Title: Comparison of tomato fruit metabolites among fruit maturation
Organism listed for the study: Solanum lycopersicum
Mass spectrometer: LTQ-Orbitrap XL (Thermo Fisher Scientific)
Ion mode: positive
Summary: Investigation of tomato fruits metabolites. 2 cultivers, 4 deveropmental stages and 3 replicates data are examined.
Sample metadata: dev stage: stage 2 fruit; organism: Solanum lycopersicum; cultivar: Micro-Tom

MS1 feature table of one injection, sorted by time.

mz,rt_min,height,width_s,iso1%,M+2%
903.495,24.24,6.2e4,19,-,-
673.327,24.24,5.5e4,27,-,-
593.368,24.24,4.3e4,9,-,-
388.175,24.27,2.8e5,13,22,-
624.323,24.27,2.4e5,9,61,-
1230.612,24.27,1.8e5,11,58,27
1102.700,24.27,1.0e5,152,-,-
344.149,24.30,9.1e4,14,-,-
376.233,24.30,3.9e4,48,-,-
1054.507,24.33,1.1e5,12,68,-
592.384,24.33,8.6e4,51,44,-
613.302,24.33,5.8e4,12,72,-
1037.480,24.33,4.0e4,8,-,-
563.294,24.37,3.4e5,10,54,-
693.277,24.37,1.4e5,14,38,-
490.353,24.37,1.3e5,12,30,-
1030.522,24.37,9.0e4,14,62,-
1327.617,24.37,8.6e4,23,56,-
672.825,24.37,7.8e4,29,-,-
524.278,24.37,6.7e4,10,43,-
641.271,24.37,5.0e4,169,-,-
1108.554,24.37,4.6e4,10,53,-
213.149,24.37,4.0e4,128,-,-
871.469,24.40,3.7e5,12,45,7
744.453,24.40,3.5e5,10,37,-
540.291,24.40,2.4e5,12,56,-
659.271,24.40,2.2e5,10,37,-
1062.548,24.40,1.8e5,12,53,19
577.373,24.40,1.7e5,10,39,-
692.290,24.40,8.0e4,14,74,-
574.374,24.40,7.7e4,14,42,-
677.282,24.40,7.2e4,10,-,-
100.723,24.40,7.1e4,10,-,-
708.286,24.40,7.0e4,8,107,-
709.308,24.40,7.0e4,12,44,-
700.277,24.40,6.4e4,10,85,-
692.822,24.40,5.4e4,8,-,-
600.804,24.40,5.4e4,8,-,-
397.310,24.40,4.8e4,12,-,-
1345.628,24.40,4.6e4,8,-,-
526.280,24.40,4.1e4,10,-,-
538.218,24.40,4.0e4,10,-,-
255.159,24.40,3.9e4,229,-,-
290.160,24.40,3.9e4,97,-,-
709.416,24.44,1.3e5,14,35,-
595.384,24.44,6.0e4,14,-,-
199.193,24.44,5.8e4,34,-,-
327.482,24.44,5.1e4,8,-,-
739.426,24.44,4.9e4,12,-,-
151.097,24.47,4.6e4,202,-,-
607.812,24.51,5.9e4,21,69,-
1197.591,24.51,4.9e4,20,64,-
472.342,24.54,1.8e5,11,34,-
464.748,24.54,4.8e4,9,-,-
875.491,24.54,4.1e4,26,-,-
691.852,24.60,1.2e5,28,-,-
692.355,24.60,4.5e4,22,-,-
893.511,24.63,3.6e5,11,44,13
683.846,24.63,3.1e5,9,65,-
731.458,24.63,1.9e5,11,42,-
1329.633,24.63,1.3e5,26,72,28
1365.672,24.63,1.1e5,26,70,-
900.495,24.63,1.1e5,12,51,-
526.785,24.63,8.6e4,15,21,-
692.279,24.63,4.0e4,15,51,-
720.344,24.66,6.0e4,18,36,-
1044.501,24.66,4.7e4,9,56,-
1066.543,24.66,4.2e4,8,-,-
237.187,24.66,3.8e4,164,-,-
638.281,24.69,6.3e4,12,31,-
531.286,24.69,4.5e4,8,37,-
177.034,24.69,4.3e4,156,-,-
673.833,24.72,3.6e5,21,69,-
873.485,24.72,3.1e5,23,50,-
711.432,24.72,9.9e4,25,40,-
811.919,24.72,6.9e4,116,-,-
199.194,24.72,4.1e4,11,-,-
588.389,24.72,3.9e4,11,-,-
923.617,24.74,1.2e5,13,101,-
1122.570,24.74,1.1e5,11,69,25
923.366,24.74,6.2e4,10,-,-
907.287,24.74,6.1e4,8,-,-
570.302,24.76,2.3e5,11,61,-
555.296,24.76,1.6e5,11,56,-
923.867,24.76,1.3e5,11,67,-
474.358,24.76,9.2e4,11,35,-
327.467,24.76,3.8e4,17,-,-
481.113,24.79,7.1e4,11,-,-
516.772,24.81,3.5e5,12,63,-
539.301,24.81,2.5e5,12,56,-
354.720,24.81,1.6e5,12,52,-
538.754,24.81,7.7e4,15,-,-
538.293,24.81,7.1e4,13,68,-
289.200,24.81,4.5e4,6,-,-
296.106,24.83,3.4e5,12,-,-
870.485,24.83,3.0e5,10,40,18
369.725,24.83,3.0e5,10,37,-
527.763,24.83,2.2e5,10,52,-
450.751,24.83,2.2e5,12,47,-
259.081,24.83,1.4e5,12,-,-
